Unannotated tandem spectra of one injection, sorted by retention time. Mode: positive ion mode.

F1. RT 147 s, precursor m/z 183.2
57.0:11 67.1:6 73.0:16 81.2:17 87.1:37 91.0:11 93.2:13 95.2:8 101.1:11 114.1:77 119.1:8 123.2:9 127.2:58 132.1:46 142.1:10 160.1:18 183.2:13 183.3:100

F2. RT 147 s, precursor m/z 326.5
59.1:5 99.1:23 121.2:5 152.2:6 167.3:7 168.3:9 173.5:10 175.2:7 183.3:5 227.4:9 233.3:7 309.4:6 309.5:7 326.4:5 326.5:5 326.5:100 326.5:61 326.6:9

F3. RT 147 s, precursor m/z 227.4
69.1:25 70.1:19 80.1:23 88.1:16 95.2:17 96.2:68 97.2:66 113.2:14 114.2:63 114.2:14 115.2:61 120.1:8 122.2:53 126.2:20 150.2:18 168.3:96 182.1:5 210.4:100

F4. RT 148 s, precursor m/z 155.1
55.1:6 67.1:10 73.0:100 81.2:9 85.1:4 91.0:89 95.1:15 109.1:19 114.1:98 123.1:6 127.2:7 132.1:60 137.2:4 155.1:9 155.2:18 155.3:18

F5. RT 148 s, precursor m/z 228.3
69.1:5 70.1:3 79.1:3 80.1:4 96.2:14 97.2:13 113.2:3 114.2:12 114.2:3 115.2:11 120.1:1 122.2:9 164.1:1 168.3:13 210.4:20 228.3:3 228.3:12 228.4:100

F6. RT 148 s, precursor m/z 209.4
69.1:26 85.0:100 86.0:13 93.2:14 96.2:95 103.1:24 113.2:21 121.1:14 126.1:13 149.2:18 164.3:16 167.2:50 191.3:50 192.3:22 209.3:44 209.3:14 209.3:65 209.4:80

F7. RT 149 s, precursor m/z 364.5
89.1:8 111.2:10 126.2:9 138.2:9 151.2:8 170.3:7 173.5:10 173.5:28 255.1:7 273.1:14 305.4:7 347.5:25 347.5:7 364.5:9 364.5:17 364.5:10 364.5:100 364.6:79

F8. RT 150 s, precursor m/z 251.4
59.1:11 88.1:25 146.2:100 173.5:6 188.1:5 191.3:3 206.1:8 206.3:3 215.3:4 233.3:4 233.4:3 251.4:12 251.4:17

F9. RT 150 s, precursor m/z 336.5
120.2:11 130.2:6 136.2:5 151.2:6 166.3:8 172.3:6 173.5:11 273.1:3 275.4:6 290.8:3 291.4:5 296.4:5 301.4:7 319.4:21 336.4:9 336.5:30 336.5:100 336.5:35

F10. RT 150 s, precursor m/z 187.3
55.1:5 81.2:25 86.2:100 88.1:9 95.2:6 99.1:6 109.2:22 123.2:6 123.2:5 127.2:5 137.2:18 141.2:9 146.2:6 146.2:8 146.3:24 169.3:5 173.5:5 187.3:8

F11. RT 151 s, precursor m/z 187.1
67.1:7 81.2:42 85.1:7 86.2:100 88.1:9 95.2:11 99.1:10 99.2:8 109.2:29 120.1:8 123.2:15 127.2:11 127.2:8 137.2:18 141.2:21 146.2:10 146.3:18 169.3:9

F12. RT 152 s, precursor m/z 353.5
167.2:7 173.5:3 184.3:11 194.3:3 195.3:3 212.3:12 231.1:1 240.3:2 249.1:4 290.4:3 307.5:13 308.5:3 325.5:38 326.5:6 335.5:5 336.4:3 353.5:5 353.5:100

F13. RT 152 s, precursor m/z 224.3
57.0:9 58.1:6 60.1:4 73.0:6 79.1:9 91.1:6 93.2:29 98.1:11 114.1:100 121.2:10 132.1:21 142.1:56 156.1:5 160.1:23 165.2:18 224.3:5 224.3:50 224.4:16

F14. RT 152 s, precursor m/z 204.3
70.1:38 81.2:27 85.1:9 88.2:19 97.2:19 109.2:20 115.1:9 126.2:100 129.2:20 137.2:22 141.2:38 154.2:75 158.3:21 169.3:20 187.3:27 204.3:22 204.3:52 204.3:79

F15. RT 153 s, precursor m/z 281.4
69.1:5 95.2:8 124.2:7 136.2:9 162.2:8 173.5:14 194.1:10 194.3:6 217.2:4 245.4:7 249.3:5 249.4:5 263.4:6 263.4:18 264.4:7 281.4:21 281.4:100 281.5:21

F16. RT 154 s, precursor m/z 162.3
50.2:3 54.3:3 57.0:5 71.2:3 85.0:46 88.1:4 97.8:3 102.2:4 103.1:14 111.5:3 121.1:6 121.9:3 132.2:3 133.2:10 162.2:10 162.2:3 162.3:30 162.3:100

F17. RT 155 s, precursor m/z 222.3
58.1:7 91.1:5 112.1:7 119.2:5 130.1:4 135.2:4 147.2:46 148.2:9 158.1:4 160.2:4 161.2:24 176.3:99 178.3:7 189.3:6 204.3:94 222.3:100 222.4:18 222.4:17

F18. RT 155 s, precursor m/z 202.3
55.1:22 57.1:14 59.1:15 72.1:13 82.1:17 83.1:85 84.1:16 85.0:5 86.1:22 98.2:12 110.2:29 111.2:61 117.1:4 128.2:100 170.2:21 184.3:19 202.3:14 202.3:20

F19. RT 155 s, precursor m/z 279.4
57.1:3 149.2:20 172.1:8 188.3:3 201.2:9 203.3:3 216.1:11 219.3:36 220.3:3 233.4:3 234.2:3 235.4:4 247.4:10 261.4:9 262.4:3 279.4:100 279.4:60 279.4:10

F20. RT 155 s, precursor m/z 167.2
57.0:7 57.1:7 79.1:6 85.0:100 93.2:6 103.1:27 107.2:10 109.2:5 121.1:9 121.2:5 126.1:6 139.2:6 144.1:6 149.2:5 149.2:6 167.3:8 167.3:7 167.3:5

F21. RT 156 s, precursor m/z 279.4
57.1:3 149.2:19 172.1:5 173.5:4 188.3:2 201.2:11 203.3:2 216.1:8 216.1:2 219.3:36 219.3:4 220.3:2 247.4:10 261.4:9 262.4:2 279.4:100 279.4:43 279.4:8

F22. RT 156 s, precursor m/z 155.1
67.1:12 71.1:7 73.0:99 73.1:12 81.2:21 85.1:10 91.0:90 95.1:7 95.1:18 95.2:7 109.1:19 109.2:18 114.1:100 114.2:27 127.2:31 132.1:64 155.2:13 155.3:29

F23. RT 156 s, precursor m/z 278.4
125.2:5 149.2:7 173.1:4 173.5:6 201.2:9 214.1:5 214.2:6 218.3:4 219.3:31 234.4:4 237.4:4 260.4:7 260.4:4 261.4:6 278.4:9 278.4:100 278.4:84 278.5:12

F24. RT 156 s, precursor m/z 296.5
69.1:11 71.1:5 81.1:5 97.1:38 99.1:8 109.1:9 127.2:25 139.2:20 187.2:52 215.1:9 219.3:17 233.2:13 247.3:8 251.2:5 296.4:6 296.4:15 296.5:100 296.5:9

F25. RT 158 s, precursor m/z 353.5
167.2:7 173.5:2 184.3:11 195.3:3 212.3:13 222.3:2 267.2:2 290.4:3 296.5:3 307.5:12 308.5:4 325.5:38 326.5:5 335.5:2 335.5:6 353.5:2 353.5:100

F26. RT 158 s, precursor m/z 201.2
67.1:12 81.2:24 95.2:34 105.2:14 114.1:34 115.1:11 116.1:42 119.2:11 123.2:52 132.1:100 137.2:14 150.1:19 151.2:39 156.1:13 160.1:35 178.1:16 201.2:24 201.3:17

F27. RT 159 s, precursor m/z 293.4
69.1:17 71.1:10 97.1:56 99.1:16 109.1:16 124.2:11 124.2:17 127.2:47 139.2:51 169.2:11 173.5:11 187.2:100 215.1:20 219.3:26 233.2:25 243.3:12 247.3:14 278.5:11

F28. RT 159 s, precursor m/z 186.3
55.1:9 58.1:8 69.1:8 81.2:8 85.0:11 85.1:22 93.2:13 109.2:7 111.2:65 113.2:12 126.2:11 137.2:22 155.2:13 168.2:51 168.3:83 173.5:9 186.3:100 186.3:7

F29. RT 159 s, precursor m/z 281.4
81.2:4 95.2:5 119.2:5 123.2:5 124.2:8 136.2:9 162.2:8 165.2:4 173.5:7 176.3:10 194.1:5 194.3:10 245.4:20 263.4:22 264.4:5 281.4:16 281.4:100 281.5:8

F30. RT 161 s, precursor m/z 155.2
55.1:5 67.1:7 73.0:15 79.1:8 81.2:50 83.1:7 85.1:28 91.0:11 95.1:33 109.1:3 109.2:40 114.1:14 114.2:5 127.2:100 132.1:9 155.2:12 155.3:4

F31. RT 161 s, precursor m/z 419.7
71.2:59 85.2:32 111.2:6 149.2:100 173.0:6 173.5:11 173.5:35 260.4:9 349.4:7 367.5:6 385.5:11 385.5:6 402.5:11 402.6:10 419.5:7 419.6:15 419.6:18 419.6:6

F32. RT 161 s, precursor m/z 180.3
57.0:100 85.0:7 98.1:21 114.1:9 116.1:14 117.1:6 120.2:65 134.2:8 136.2:6 162.3:9 163.2:12 166.2:12 173.5:6 180.2:19 180.3:7 180.3:45 180.3:18 180.3:17

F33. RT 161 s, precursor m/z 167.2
57.0:8 57.1:6 79.1:5 85.0:100 93.2:4 103.1:25 107.2:10 109.2:5 121.1:13 126.1:4 139.2:7 144.1:5 149.2:4 149.2:5 167.2:10 167.3:6 167.3:4 167.3:4

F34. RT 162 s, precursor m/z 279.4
57.1:3 81.2:1 149.2:18 172.1:5 173.5:2 173.5:2 188.3:2 201.2:9 216.1:7 219.3:36 219.3:2 229.3:1 234.3:2 247.4:9 261.4:5 279.4:100 279.4:31 279.4:7

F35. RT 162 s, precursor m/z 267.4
96.2:6 112.2:7 124.2:54 127.2:3 144.2:7 173.5:10 179.3:6 179.3:6 190.3:24 207.3:9 222.4:37 227.2:7 235.3:7 235.4:36 249.4:11 250.4:9 267.4:62 267.4:100

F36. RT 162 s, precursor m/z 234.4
60.1:6 86.1:7 99.1:5 100.2:6 110.2:33 114.1:6 128.2:6 142.2:14 152.2:20 171.1:13 189.1:12 194.1:35 202.3:22 212.2:10 216.3:4 234.3:32 234.4:100 234.4:13

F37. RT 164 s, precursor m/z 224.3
58.1:11 73.0:11 79.1:12 91.0:6 91.1:9 93.2:41 114.1:100 121.2:15 132.1:53 142.1:33 156.1:7 157.2:7 160.1:55 165.2:26 183.2:7 206.3:7 224.4:67 224.4:31

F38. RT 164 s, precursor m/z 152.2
67.6:1 76.6:2 79.1:3 79.1:1 88.1:3 88.1:2 96.1:1 96.2:2 97.1:1 99.6:2 109.2:3 110.2:16 111.2:1 124.2:8 134.2:1 137.2:3 152.2:100 152.3:18

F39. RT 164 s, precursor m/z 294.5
70.1:3 112.2:3 120.2:2 173.5:3 204.3:3 212.2:6 221.2:8 234.4:3 235.3:3 253.4:4 263.2:8 276.4:5 277.4:9 294.4:2 294.4:2 294.4:17 294.5:100 294.5:24

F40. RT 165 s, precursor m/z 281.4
57.1:3 81.2:2 173.5:5 176.3:3 193.3:3 194.1:4 217.2:2 221.3:2 221.3:2 245.4:31 249.4:2 250.3:3 263.4:4 263.4:24 264.4:4 281.4:9 281.4:100 281.5:10

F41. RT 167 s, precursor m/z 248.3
69.1:6 111.2:5 167.2:4 173.5:9 173.5:6 175.2:18 176.2:6 178.8:4 186.3:12 193.1:3 202.3:36 230.3:100 230.3:9 230.4:6 248.3:90 248.4:87 248.4:95 248.4:6

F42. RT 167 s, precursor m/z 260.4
96.2:17 102.2:3 137.1:6 149.2:5 155.1:16 173.1:5 173.1:28 173.5:6 186.3:5 191.2:3 196.2:8 229.3:4 242.3:2 242.4:3 260.4:16 260.4:3 260.4:100 260.4:3

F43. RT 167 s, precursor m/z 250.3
85.1:2 105.1:10 124.1:6 146.8:3 146.9:3 168.1:4 173.5:4 190.3:6 197.9:2 204.3:17 209.2:4 218.3:4 232.3:38 232.4:9 250.4:100

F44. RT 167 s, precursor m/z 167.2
57.0:10 57.1:6 79.1:6 85.0:100 93.2:6 103.1:27 107.2:3 107.2:9 109.2:4 121.1:12 126.1:5 139.2:6 144.1:5 149.2:6 167.2:7 167.2:5 167.3:6 167.3:3

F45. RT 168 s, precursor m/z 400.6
83.1:15 85.1:18 99.1:22 111.2:32 127.2:31 129.2:18 155.2:100 169.2:61 173.2:45 173.5:20 187.2:38 205.3:15 319.4:15 365.4:24 365.5:30 383.5:20 400.6:16 400.6:34

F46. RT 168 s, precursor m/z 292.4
111.2:4 112.2:2 139.2:3 173.5:7 204.3:3 218.3:3 233.3:3 233.3:2 246.4:4 246.4:3 251.3:2 251.4:3 260.4:2 264.4:4 275.4:9 292.4:30 292.4:100 292.5:93

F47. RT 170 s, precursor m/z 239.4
59.1:5 67.1:4 70.1:4 89.1:100 90.2:73 133.2:26 134.2:32 162.3:4 165.9:3 166.3:5 173.5:8 176.2:4 178.3:4 180.3:5 190.3:11 196.3:6 222.3:11 226.3:5

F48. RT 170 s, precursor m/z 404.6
68.0:57 75.2:58 97.2:52 126.2:65 136.7:55 143.4:55 146.8:55 146.9:94 146.9:69 173.5:70 178.3:63 205.6:64 220.4:61 222.1:55 364.5:89 380.4:63 388.5:100

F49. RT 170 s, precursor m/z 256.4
89.1:100 107.2:3 133.2:55 151.2:6 177.3:7 195.3:4 239.4:71 256.4:4 256.4:8 256.4:6 256.4:4 256.5:6

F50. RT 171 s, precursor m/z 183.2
57.0:16 73.0:12 81.2:5 87.1:6 91.0:8 95.2:6 98.1:4 109.2:3 114.1:100 119.1:7 123.2:13 127.2:9 132.1:20 137.2:4 142.1:19 160.1:8 183.3:3 183.3:12

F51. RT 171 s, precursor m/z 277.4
57.1:6 81.2:6 95.1:6 149.2:44 172.1:14 173.5:12 177.3:6 201.2:28 216.1:22 217.3:10 219.3:100 219.3:6 219.3:6 234.2:5 234.3:5 247.4:7 261.4:14 262.4:12

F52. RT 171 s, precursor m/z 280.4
160.2:7 172.1:10 174.3:13 202.3:20 204.3:6 216.1:13 220.3:13 220.3:9 230.3:7 234.3:8 248.3:31 262.4:46 262.4:8 280.4:42 280.4:73 280.4:10 280.4:64 280.5:100

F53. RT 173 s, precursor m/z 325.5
93.1:12 173.5:12 186.1:4 221.3:5 261.4:6 262.4:6 265.4:9 275.4:7 279.4:11 289.4:8 290.4:8 293.4:10 307.4:26 308.4:10 325.5:100 325.5:47 325.5:24 325.6:6

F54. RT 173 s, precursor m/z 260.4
84.1:5 86.2:7 96.2:16 132.2:5 137.1:4 149.2:5 155.1:10 173.1:4 173.1:21 173.5:4 191.1:3 191.2:4 196.2:2 196.2:6 242.4:3 243.4:3 260.4:11 260.4:100

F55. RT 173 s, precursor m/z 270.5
72.2:12 83.1:9 84.1:9 89.1:66 133.2:44 146.8:8 146.9:7 173.5:12 183.3:23 196.3:12 210.3:10 229.3:9 229.3:15 239.4:91 270.4:22 270.4:17 270.4:100 270.5:12

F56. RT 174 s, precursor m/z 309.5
59.1:44 81.2:6 84.2:18 117.2:6 123.2:7 173.5:15 191.3:6 250.4:6 268.1:4 273.4:7 277.4:7 291.4:8 291.4:19 292.4:6 309.4:15 309.5:100 309.5:37 309.8:4

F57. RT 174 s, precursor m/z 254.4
85.0:3 164.3:4 173.1:2 173.5:3 173.5:3 177.3:3 180.3:2 194.3:3 195.3:3 198.3:29 208.4:3 222.3:4 236.4:3 236.4:3 254.4:3 254.4:21 254.4:100 254.5:4

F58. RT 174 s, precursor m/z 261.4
69.1:1 72.2:1 84.1:16 86.2:36 130.2:5 132.2:21 170.3:1 183.3:2 198.3:7 215.3:2 229.3:1 243.4:6 243.4:1 244.4:5 261.4:100 261.4:5

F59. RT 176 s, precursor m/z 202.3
55.1:16 79.1:18 85.1:35 93.2:17 107.2:29 110.2:8 121.2:87 125.2:10 139.2:17 142.2:14 149.2:100 152.2:6 167.2:24 173.5:9 185.3:82 202.3:9 202.3:37 202.4:7

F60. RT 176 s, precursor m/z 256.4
89.1:100 133.2:51 151.2:6 177.3:8 182.3:4 195.3:5 239.4:68 256.4:3 256.4:10 256.4:7 256.4:4 256.5:5

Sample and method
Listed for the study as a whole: Synechococcus, environmental samples
MS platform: Orbitrap ID-X
Method: Orbitrap ID-X, positive mode, MS2
Extract: PPL solid-phase extraction
Dataset: DOM Interlab-LCMS 2021 - lab13
MassIVE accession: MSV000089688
